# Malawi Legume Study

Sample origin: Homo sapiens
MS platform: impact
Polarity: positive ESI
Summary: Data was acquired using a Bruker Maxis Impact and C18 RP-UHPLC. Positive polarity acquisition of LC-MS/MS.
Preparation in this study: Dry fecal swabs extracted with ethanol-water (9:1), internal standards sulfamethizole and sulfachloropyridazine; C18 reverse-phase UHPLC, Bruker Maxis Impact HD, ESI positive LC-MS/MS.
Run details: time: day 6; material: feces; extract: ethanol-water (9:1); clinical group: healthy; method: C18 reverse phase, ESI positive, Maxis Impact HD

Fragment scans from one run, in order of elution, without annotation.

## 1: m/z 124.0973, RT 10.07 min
ProductMz,abundance (%)
82.937,61.0
83.059,85.4
84.050,68.3
84.064,75.7
107.058,100.0

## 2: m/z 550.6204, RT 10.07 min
ProductMz,abundance (%)
80.946,14.7
90.976,24.6
106.968,15.3
158.962,15.3
184.871,13.7
194.950,15.8
216.916,17.5
237.911,13.7
264.221,13.1
264.264,45.3
298.349,100.0
304.298,12.0
316.999,12.0
320.003,14.2
376.946,12.6
418.056,12.6
437.733,24.0
486.953,13.1
495.257,16.4
504.539,15.8
534.522,43.2
535.526,19.7

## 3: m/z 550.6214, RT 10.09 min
ProductMz,abundance (%)
90.976,1.8
127.035,2.0
144.981,2.3
184.893,2.4
185.128,1.9
190.920,1.8
236.236,1.8
236.957,1.8
243.937,2.6
265.267,2.7
298.347,12.8
378.160,2.0
386.978,1.8
486.990,1.8
492.266,2.5
503.897,2.1
508.003,2.1
534.471,1.8
534.517,6.9
548.517,1.8
548.612,4.2
550.628,100.0

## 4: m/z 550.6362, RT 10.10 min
ProductMz,abundance (%)
104.010,2.2
109.098,2.9
140.061,3.2
146.112,2.4
161.128,2.5
162.051,2.2
181.955,3.6
190.927,2.3
210.044,2.3
216.921,3.5
226.956,4.8
235.211,2.3
264.277,2.4
267.218,2.3
284.265,2.5
298.345,18.9
343.231,2.2
426.965,2.9
448.537,4.6
493.742,2.5
544.987,2.7
550.630,100.0

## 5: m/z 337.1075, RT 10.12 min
ProductMz,abundance (%)
115.965,7.3
137.054,7.1
200.970,3.6
201.069,3.4
226.948,4.6
247.960,5.2
264.128,4.0
265.096,3.6
297.003,4.2
337.106,100.0

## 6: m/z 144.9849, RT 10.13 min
ProductMz,abundance (%)
121.965,100.0
122.969,2.9
123.962,3.5
131.961,10.7
144.982,27.8

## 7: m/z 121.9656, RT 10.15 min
ProductMz,abundance (%)
98.952,16.1
103.960,15.3
121.967,100.0

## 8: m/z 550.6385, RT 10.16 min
ProductMz,abundance (%)
90.978,21.5
95.049,15.7
102.097,17.4
158.963,37.2
214.074,26.4
219.032,23.1
223.133,17.4
226.944,16.5
267.003,19.0
276.050,16.5
276.950,17.4
288.103,25.6
298.344,100.0
299.353,73.6
300.336,16.5
305.135,18.2
372.048,24.0
414.969,18.2
416.029,20.7
484.899,17.4
530.344,17.4
548.631,28.9

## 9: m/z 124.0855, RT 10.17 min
ProductMz,abundance (%)
77.046,1.1
83.056,0.8
107.061,1.1
124.086,100.0

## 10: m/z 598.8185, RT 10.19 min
ProductMz,abundance (%)
90.976,9.3
158.962,54.4
184.893,6.5
191.002,6.5
226.950,100.0
237.146,5.1
294.929,25.5
302.907,8.9
312.279,6.5
324.898,7.9
326.989,7.7
329.256,7.9
362.922,50.7
430.876,6.3
430.916,15.0
431.908,8.2
432.921,6.3
450.985,5.4
460.866,5.6
462.849,8.4
473.007,9.1
596.521,6.3

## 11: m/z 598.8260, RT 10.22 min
ProductMz,abundance (%)
90.975,19.3
132.987,6.8
158.963,20.3
159.974,4.2
201.958,3.3
226.952,100.0
227.932,4.1
243.932,3.9
260.951,4.2
294.935,3.5
336.921,3.8
337.712,3.3
354.108,4.3
362.849,4.7
362.928,21.6
363.931,3.7
396.891,5.4
430.865,4.9
430.908,8.4
552.955,5.0
596.288,3.4
596.512,4.2

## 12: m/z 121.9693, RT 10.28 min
ProductMz,abundance (%)
106.064,3.8
121.965,100.0

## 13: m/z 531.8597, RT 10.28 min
ProductMz,abundance (%)
90.977,21.9
91.976,4.1
101.070,3.2
134.986,3.4
141.160,2.8
158.966,26.9
159.966,2.3
200.946,3.3
226.950,100.0
227.957,9.0
228.953,5.6
259.001,3.6
265.096,2.4
294.931,2.3
315.924,2.5
326.940,3.8
329.040,2.3
362.925,3.4
454.223,2.8
460.992,3.7
466.012,2.8
529.557,3.4

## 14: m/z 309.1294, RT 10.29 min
ProductMz,abundance (%)
90.971,4.0
172.977,4.0
175.037,15.0
175.060,3.8
190.982,5.0
238.022,6.4
238.947,4.3
240.964,4.8
258.163,4.3
265.142,4.5
269.735,4.0
307.117,7.1
307.223,4.0
309.131,100.0

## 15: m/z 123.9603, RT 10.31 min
ProductMz,abundance (%)
83.059,100.0
104.974,20.0
110.945,33.0

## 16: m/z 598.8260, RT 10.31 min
ProductMz,abundance (%)
90.975,13.5
122.976,5.0
128.955,5.0
158.959,26.5
226.925,6.1
226.952,100.0
261.112,5.2
285.100,6.3
294.938,24.9
326.955,5.4
329.012,5.0
331.147,5.6
349.198,5.6
352.803,5.9
362.927,34.0
365.959,5.9
404.917,5.4
416.938,5.2
430.923,13.4
442.357,5.2
528.852,4.8
596.889,5.2

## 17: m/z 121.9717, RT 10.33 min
ProductMz,abundance (%)
121.296,6.2
121.813,5.6
121.944,6.2
121.966,100.0
122.079,10.6

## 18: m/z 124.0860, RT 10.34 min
ProductMz,abundance (%)
83.058,2.2
124.086,100.0

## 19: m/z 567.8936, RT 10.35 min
ProductMz,abundance (%)
83.085,6.2
90.973,11.0
115.968,8.3
158.965,44.4
173.076,4.8
175.941,7.1
181.087,4.8
226.951,100.0
266.269,5.7
284.302,6.4
294.936,15.9
295.099,5.3
297.348,7.6
300.130,6.2
300.287,6.9
323.973,5.1
362.929,48.3
366.963,5.3
402.947,5.1
430.910,40.2
431.938,9.4
537.145,5.3

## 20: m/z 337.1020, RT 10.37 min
ProductMz,abundance (%)
80.948,6.8
87.978,10.4
90.973,8.2
135.004,9.0
144.985,6.5
153.991,4.8
195.070,6.2
270.978,5.6
271.038,6.5
290.282,9.0
337.107,100.0

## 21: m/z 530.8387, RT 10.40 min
ProductMz,abundance (%)
90.977,11.5
91.980,2.4
158.963,23.8
161.021,2.7
190.925,2.7
193.013,2.7
217.964,2.5
226.951,100.0
227.967,5.8
256.073,2.6
294.945,3.9
336.911,4.0
346.031,3.9
362.925,5.6
366.932,3.2
368.969,2.5
416.948,3.2
436.953,3.2
464.980,3.2
470.065,2.5
485.160,4.1
528.961,2.7

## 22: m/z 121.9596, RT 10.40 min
ProductMz,abundance (%)
121.964,100.0
122.095,24.8

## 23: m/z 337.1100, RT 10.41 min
ProductMz,abundance (%)
132.989,9.5
135.009,5.6
152.009,6.4
159.084,4.4
198.994,6.2
200.950,10.8
203.019,5.9
268.113,5.4
270.952,6.9
291.161,6.7
293.244,6.9
321.320,5.9
335.218,6.2
337.106,100.0

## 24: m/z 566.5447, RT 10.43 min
ProductMz,abundance (%)
90.976,19.6
135.008,5.0
158.964,50.6
226.951,100.0
236.240,6.6
264.266,14.4
271.120,5.2
294.936,22.6
299.306,7.4
362.893,8.1
362.926,79.3
395.953,4.7
430.916,43.6
486.954,7.4
498.899,6.5
500.952,7.5
504.929,6.6
549.549,4.7
550.555,5.6
562.862,5.0
563.368,6.1
563.549,4.5

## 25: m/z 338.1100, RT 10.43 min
ProductMz,abundance (%)
83.080,21.4
132.981,22.1
135.004,27.6
147.067,15.9
200.947,17.9
204.990,13.1
268.994,13.8
269.067,15.9
269.101,15.2
271.135,17.9
277.138,22.1
297.190,11.7
338.107,100.0

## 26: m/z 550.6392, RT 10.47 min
ProductMz,abundance (%)
90.976,100.0
184.988,13.0
203.022,17.0
226.947,18.1
258.891,14.7
276.976,14.1
297.334,11.3
298.350,58.8
308.246,11.3
311.949,11.9
336.925,13.6
344.864,12.4
344.946,20.9
347.245,12.4
413.004,14.1
415.011,12.4
419.021,12.4
446.205,11.3
446.262,14.7
502.279,14.7
510.974,20.4
548.666,31.1

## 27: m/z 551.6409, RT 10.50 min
ProductMz,abundance (%)
90.981,20.6
95.085,18.7
140.975,14.8
158.968,12.9
182.952,18.1
183.116,14.8
208.979,18.1
209.060,19.4
281.994,22.6
283.292,16.1
296.328,16.1
298.349,100.0
369.059,27.1
409.267,12.9
464.929,15.5
484.854,14.2
502.955,14.2
534.135,12.3
544.792,16.8
545.849,14.8
546.521,16.8
549.633,19.4
